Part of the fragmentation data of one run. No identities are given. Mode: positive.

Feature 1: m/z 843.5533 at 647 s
99.0794:3
184.0773:4
417.2445:4
475.2886:9
476.2848:4
533.3293:5
591.3691:5
649.4128:6
650.4136:4
707.4665:3
823.5441:4
841.0771:4
841.5748:5
843.5516:100

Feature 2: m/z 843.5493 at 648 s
337.2723:7
417.2458:5
475.2958:4
533.3294:4
591.3651:6
649.4143:7
765.4807:5
820.5569:4
843.5538:100

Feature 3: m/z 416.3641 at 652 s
122.0757:2
123.0789:3
150.0676:25
151.0751:100
152.0801:13
164.0827:3
177.0874:4
191.1060:21
192.1080:3
205.1224:4
416.3644:33

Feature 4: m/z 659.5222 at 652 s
355.2852:8
356.2890:4
377.2671:7
381.2980:2
409.3333:5
431.3091:3
432.3183:2
549.4877:12
550.4937:6
571.4622:5
572.4703:3
656.4928:9
657.4995:3
659.5241:100

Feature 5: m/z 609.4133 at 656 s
236.2358:16
237.2424:5
280.2591:7
297.2903:6
310.3095:5
313.1954:6
438.2882:5
447.2921:6
606.4307:6
609.4088:100

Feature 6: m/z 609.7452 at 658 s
236.2353:11
280.2618:5
282.2794:6
609.7452:100

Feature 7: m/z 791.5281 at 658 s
184.0713:9
511.2832:8
535.2890:11
619.5302:5
620.5302:11
627.5273:4
649.5161:5
789.6227:4
791.5289:100

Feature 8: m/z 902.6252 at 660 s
117.0905:5
157.1008:6
186.1244:6
233.1718:4
326.0597:4
327.0642:4
505.3351:5
563.3731:7
601.5208:11
602.5175:9
621.4239:5
679.4717:4
795.5262:4
902.6226:100

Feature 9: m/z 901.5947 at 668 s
87.0431:6
157.1229:5
200.1209:4
258.1628:5
326.0593:6
475.2889:7
533.3298:5
591.3680:9
601.5202:8
707.4623:7
823.5428:4
899.1169:4
899.6198:4
901.5945:100

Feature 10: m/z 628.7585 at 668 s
389.2508:8
447.2953:7
621.4220:5
628.7557:100

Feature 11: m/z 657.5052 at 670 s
321.2446:4
657.5071:100

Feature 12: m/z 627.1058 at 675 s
389.2498:13
474.3150:16
481.8105:16
621.4160:14
624.0340:100
625.0358:18
625.3073:24
625.3886:14

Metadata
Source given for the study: food metagenome
Acquired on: maXis
Study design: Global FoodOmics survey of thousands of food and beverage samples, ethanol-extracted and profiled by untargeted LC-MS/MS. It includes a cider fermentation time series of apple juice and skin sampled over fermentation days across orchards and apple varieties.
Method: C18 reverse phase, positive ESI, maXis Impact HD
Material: food
Extract: ethanol-water
Dataset: GFOP - Food - Plate1-26;28
